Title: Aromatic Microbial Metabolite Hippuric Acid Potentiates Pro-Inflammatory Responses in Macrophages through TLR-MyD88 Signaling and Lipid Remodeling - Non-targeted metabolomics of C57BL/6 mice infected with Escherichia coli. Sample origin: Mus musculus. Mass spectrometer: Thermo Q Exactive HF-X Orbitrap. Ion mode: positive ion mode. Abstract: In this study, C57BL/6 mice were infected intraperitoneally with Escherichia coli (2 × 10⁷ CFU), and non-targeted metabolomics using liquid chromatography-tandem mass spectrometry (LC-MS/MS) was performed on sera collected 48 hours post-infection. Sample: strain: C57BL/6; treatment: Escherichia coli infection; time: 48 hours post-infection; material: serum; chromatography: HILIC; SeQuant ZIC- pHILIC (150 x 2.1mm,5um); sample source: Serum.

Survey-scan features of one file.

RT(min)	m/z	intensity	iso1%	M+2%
7.29	114.0666	1.8e6	-	-
7.29	140.0686	1.3e6	-	-
7.29	196.0642	5.1e5	-	-
7.29	212.1078	3.2e5	-	-
7.29	356.2185	3.2e5	-	-
7.31	70.0654	6.2e6	-	-
7.31	162.0506	6.3e5	-	-
7.31	276.1269	6.1e5	-	-
7.31	87.0556	3.9e5	-	-
7.31	212.1135	3.5e5	-	-
7.32	134.1179	1.0e6	-	-
7.32	126.0553	4.1e5	-	-
7.32	111.0555	3.7e5	-	-
7.32	318.9391	3.1e5	-	-
7.34	164.0744	2.7e6	-	-
7.34	250.1403	2.6e6	8	-
7.34	240.1096	1.8e6	14	-
7.34	147.0478	1.5e6	-	-
7.34	133.0646	1.2e6	-	-
7.34	418.1576	3.9e5	-	-
7.34	133.0491	3.7e5	-	-
7.34	236.1247	3.6e5	-	-
7.36	202.1808	1.9e6	-	-
7.36	114.0667	1.2e6	-	-
7.36	120.0811	1.0e6	-	-
7.36	134.0582	9.5e5	-	-
7.36	116.0481	6.5e5	-	-
7.36	155.0431	6.2e5	-	-
7.36	72.0447	5.2e5	-	-
7.36	265.1148	5.0e5	-	-
7.36	218.1393	4.8e5	-	-
7.36	133.0738	4.6e5	-	-
7.36	163.0758	4.2e5	-	-
7.36	133.0700	3.5e5	-	-
7.38	248.1247	4.8e6	10	-
7.38	116.0683	3.8e6	-	-
7.38	327.1591	2.9e6	13	-
7.38	116.0609	2.0e6	-	-
7.38	133.0641	1.0e6	-	-
7.38	254.1384	7.0e5	-	-
7.38	302.1605	5.8e5	-	-
7.38	111.0556	5.2e5	-	-
7.38	124.0888	4.7e5	-	-
7.38	122.0741	3.9e5	-	-
7.38	122.0956	3.6e5	-	-
7.40	116.0651	1.4e6	-	-
7.40	133.0580	1.2e6	-	-
7.40	198.0895	6.0e5	-	-
7.40	236.1134	3.2e5	-	-
7.40	122.0926	3.1e5	-	-
7.42	121.0815	5.9e6	-	-
7.42	117.0680	3.2e6	-	-
7.42	231.1345	2.2e6	-	-
7.42	121.0878	1.2e6	-	-
7.42	203.1397	1.1e6	-	-
7.42	237.1483	7.9e5	-	-
7.42	262.1292	7.5e5	-	-
7.42	183.0440	5.8e5	-	-
7.42	333.1728	4.5e5	-	-
7.42	714.0662	4.2e5	-	-
7.42	712.0686	3.8e5	-	-
7.42	113.0350	3.2e5	-	-
7.44	75.0759	3.8e6	-	-
7.44	204.1235	2.2e6	-	-
7.44	157.0977	9.0e5	-	-
7.44	124.0891	8.3e5	-	-
7.44	104.1073	6.4e5	-	-
7.44	98.0604	3.3e5	-	-
7.44	282.1472	2.7e5	-	-
7.46	74.0967	7.4e5	-	-
7.46	707.0768	4.1e5	-	-
7.46	342.0449	3.0e5	-	-
7.46	552.0616	3.0e5	-	-
7.47	711.0714	2.8e6	-	-
7.47	340.0480	6.3e5	-	-
7.47	116.4353	6.0e5	-	-
7.47	288.1447	5.2e5	-	-
7.47	285.0475	5.1e5	-	-
7.47	400.1471	3.7e5	-	-
7.49	709.0743	1.7e6	-	-
7.49	212.1207	3.3e5	-	-
7.49	193.9984	3.2e5	-	-
7.51	713.0685	3.4e6	-	-
7.51	153.0412	2.4e6	-	-
7.51	116.0811	2.1e6	-	-
7.51	285.0835	1.9e6	-	-
7.51	717.0625	1.7e6	-	-
7.51	122.0874	7.0e5	-	-
7.51	179.0411	6.9e5	-	-
7.51	177.0440	6.2e5	-	-
7.51	72.5389	4.5e5	-	-
7.51	72.5395	3.2e5	-	-
7.51	287.0446	3.0e5	-	-
7.51	336.0537	2.9e5	-	-
7.53	146.0816	4.8e6	-	-
7.53	715.0655	2.9e6	-	-
7.53	719.0593	8.2e5	-	-
7.53	155.0108	4.9e5	-	-
7.53	283.0507	3.0e5	-	-
7.55	338.0508	6.9e5	-	-
7.55	190.1442	5.2e5	-	-
7.55	230.1587	5.2e5	-	-
7.57	100.0760	8.5e5	-	-
7.57	343.1618	5.7e5	-	-
7.57	304.1397	5.4e5	-	-
7.59	160.1337	2.4e6	-	-
7.59	213.1015	4.0e5	-	-
7.61	540.2733	9.5e5	63	-
7.61	210.0616	7.2e5	-	-
7.61	198.0978	7.1e5	-	-
7.61	313.9838	7.0e5	-	-
7.61	232.1185	5.9e5	-	-
7.61	279.1016	5.5e5	-	-
7.61	213.0163	5.3e5	-	-
7.61	162.0966	4.5e5	-	-
7.61	212.0718	3.6e5	-	-
7.61	214.1080	3.2e5	-	-
7.62	146.0816	6.9e6	8	-
7.62	126.1030	6.9e5	-	-
7.62	284.0994	5.0e5	-	-
7.62	171.0901	4.9e5	-	-
7.62	152.0572	4.0e5	-	-
7.62	171.1516	3.7e5	-	-
7.62	248.1135	3.3e5	-	-
7.62	318.9391	3.2e5	-	-
7.62	164.0922	3.1e5	-	-
7.62	203.1032	3.0e5	-	-
7.62	147.0769	3.0e5	-	-
7.62	97.0764	2.8e5	-	-
7.62	169.1269	2.7e5	-	-
7.64	327.1590	1.2e6	-	-
7.64	257.1613	7.3e5	-	-
7.64	203.0532	6.7e5	-	-
7.64	96.0685	4.4e5	-	-
7.64	167.1071	2.9e5	-	-
7.64	75.0556	2.8e5	-	-
7.64	74.0603	2.7e5	-	-
7.66	218.1111	4.2e5	-	-
7.66	230.1029	4.0e5	-	-
7.66	143.1072	3.8e5	-	-
7.66	58.0655	3.8e5	-	-
7.66	332.1860	3.1e5	-	-
7.66	119.0859	2.9e5	-	-
7.68	84.0811	1.7e6	-	-
7.68	192.0661	1.2e6	-	-
7.68	191.0181	9.1e5	-	-
7.68	126.0917	4.9e5	-	-
7.68	244.1185	4.9e5	-	-
7.68	313.1764	4.8e5	-	-
7.68	146.0605	4.3e5	-	-
7.68	173.1370	2.9e5	-	-
7.68	383.2187	2.9e5	-	-
7.70	162.1087	6.5e6	-	-
7.70	162.1291	2.4e6	-	-
7.70	162.1075	2.1e6	-	-
7.70	171.1868	1.9e6	-	-
7.70	332.1458	1.4e6	-	-
7.70	64.1029	8.4e5	-	-
7.70	161.5141	7.0e5	-	-
7.70	162.7147	7.0e5	-	-
7.70	171.8224	6.3e5	-	-
7.70	222.1130	6.0e5	-	-
7.70	170.5202	5.8e5	-	-
7.70	170.0332	5.3e5	-	-
7.70	212.1207	5.2e5	-	-
7.70	260.1247	4.9e5	-	-
7.70	262.1444	4.7e5	-	-
7.70	462.1474	3.6e5	-	-
7.70	186.0627	3.3e5	-	-
7.70	212.0836	2.8e5	-	-
7.70	145.0500	2.8e5	-	-
7.70	109.0764	2.8e5	-	-
7.72	171.1660	6.8e6	-	-
7.72	171.1505	1.8e6	-	-
7.72	162.0951	1.7e6	-	-
7.72	337.0646	1.6e6	-	-
7.72	212.0897	1.4e6	-	-
7.72	162.0992	1.1e6	-	-
7.72	162.1045	9.9e5	-	-
7.72	171.1547	9.8e5	-	-
7.72	240.1429	8.9e5	-	-
7.72	191.0583	8.3e5	-	-
7.72	85.0287	8.3e5	-	-
7.72	58.0646	7.3e5	-	-
7.72	226.1079	4.1e5	-	-
7.74	171.1651	6.1e6	-	-
7.74	162.1060	1.4e6	-	-
7.74	171.1616	1.3e6	-	-
7.74	162.1011	1.1e6	-	-
7.74	171.1565	9.4e5	-	-
7.74	249.1856	3.8e5	-	-
7.75	247.1294	2.7e6	-	-
7.75	103.0393	2.7e6	-	-
7.75	192.0508	6.0e5	-	-
7.75	155.1071	5.6e5	-	-
7.75	68.1295	3.7e5	-	-
7.77	170.1633	6.2e6	-	-
7.77	334.1866	2.8e6	21	-
7.77	102.0917	2.4e6	-	-
7.77	111.1482	2.0e6	-	-
